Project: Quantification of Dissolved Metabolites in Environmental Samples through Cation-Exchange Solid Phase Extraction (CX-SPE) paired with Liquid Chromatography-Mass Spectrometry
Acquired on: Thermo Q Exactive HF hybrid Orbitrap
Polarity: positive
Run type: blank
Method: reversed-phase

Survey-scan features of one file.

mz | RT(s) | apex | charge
99.532 | 214 | 3.1e5 | -
210.538 | 214 | 1.6e5 | 2
91.028 | 214 | 1.4e5 | -
231.051 | 214 | 1.2e5 | 2
219.543 | 214 | 1.2e5 | 2
102.533 | 214 | 1.1e5 | -
92.523 | 214 | 9.2e4 | -
150.091 | 214 | 9.2e4 | -
191.045 | 214 | 6.8e4 | -
259.017 | 214 | 6.5e4 | -
213.924 | 214 | 7.5e4 | -
243.044 | 215 | 2.2e5 | -
157.134 | 215 | 2.2e5 | -
141.091 | 215 | 1.6e5 | -
220.028 | 215 | 9.0e4 | -
151.112 | 216 | 8.3e4 | -
99.014 | 216 | 8.7e4 | -
415.254 | 217 | 7.9e4 | -
432.281 | 218 | 4.8e5 | 1
189.066 | 218 | 4.6e5 | 1
188.563 | 218 | 2.9e5 | -
136.076 | 218 | 1.8e5 | -
437.236 | 218 | 2.3e5 | 1
460.312 | 218 | 1.2e5 | -
203.045 | 218 | 1.9e5 | -
165.091 | 218 | 1.1e5 | -
200.128 | 218 | 7.9e4 | -
99.014 | 219 | 8.7e4 | -
204.139 | 221 | 2.1e5 | 1
99.014 | 222 | 7.0e4 | -
446.260 | 222 | 7.8e4 | -
188.563 | 222 | 2.7e5 | -
138.091 | 222 | 2.3e5 | -
173.081 | 223 | 4.5e5 | 1
195.088 | 223 | 1.3e5 | -
111.044 | 223 | 7.7e4 | -
155.070 | 223 | 1.2e5 | -
188.071 | 224 | 1.2e5 | -
102.533 | 225 | 1.4e5 | -
200.071 | 225 | 2.9e5 | 1
168.138 | 225 | 6.8e4 | -
164.071 | 226 | 6.8e4 | -
99.014 | 226 | 6.3e4 | -
177.149 | 226 | 8.3e4 | -
191.045 | 226 | 7.3e4 | -
121.065 | 228 | 3.3e5 | 1
171.993 | 228 | 2.1e5 | -
199.130 | 228 | 7.8e4 | -
213.092 | 229 | 8.1e4 | -
167.086 | 229 | 8.1e4 | -
195.081 | 229 | 6.9e4 | -
316.064 | 230 | 8.5e4 | -
228.081 | 231 | 9.3e4 | -
188.563 | 231 | 3.1e5 | -
236.113 | 231 | 2.6e5 | -
237.091 | 231 | 2.2e5 | -
241.068 | 231 | 7.5e4 | -
159.065 | 232 | 1.5e5 | -
322.051 | 232 | 1.2e5 | -
264.144 | 232 | 9.4e4 | -
159.149 | 232 | 7.7e4 | -
236.186 | 232 | 4.1e5 | 1
213.110 | 232 | 4.0e5 | -
101.060 | 232 | 3.9e5 | -
140.011 | 232 | 3.6e5 | -
194.115 | 232 | 7.6e4 | -
246.087 | 232 | 7.2e4 | -
208.154 | 233 | 1.9e5 | -
102.533 | 233 | 1.5e5 | -
131.107 | 233 | 1.1e5 | -
197.071 | 233 | 6.3e4 | -
172.133 | 233 | 2.6e5 | -
172.556 | 233 | 1.0e5 | -
232.170 | 233 | 8.8e4 | -
218.984 | 233 | 6.2e4 | -
109.102 | 233 | 1.5e5 | -
142.123 | 233 | 1.4e5 | -
217.191 | 233 | 8.5e4 | -
170.118 | 234 | 3.6e5 | 1
188.563 | 234 | 3.3e5 | 2
188.128 | 234 | 2.3e5 | -
233.186 | 234 | 9.5e4 | -
210.110 | 234 | 7.2e4 | -
246.207 | 234 | 6.4e4 | -
223.013 | 234 | 6.1e4 | -
223.131 | 234 | 6.1e4 | -
167.107 | 234 | 1.6e5 | -
141.037 | 234 | 1.0e5 | -
102.533 | 235 | 1.5e5 | -
213.924 | 235 | 6.1e4 | -
99.014 | 236 | 6.4e4 | -
287.034 | 238 | 8.4e4 | -
188.563 | 238 | 3.1e5 | -
224.186 | 238 | 1.4e5 | -
314.085 | 238 | 6.5e4 | -
207.159 | 239 | 3.8e5 | -
229.141 | 239 | 1.6e5 | -
111.541 | 239 | 1.4e5 | -
252.217 | 239 | 2.3e5 | 1
137.060 | 240 | 3.0e5 | 1
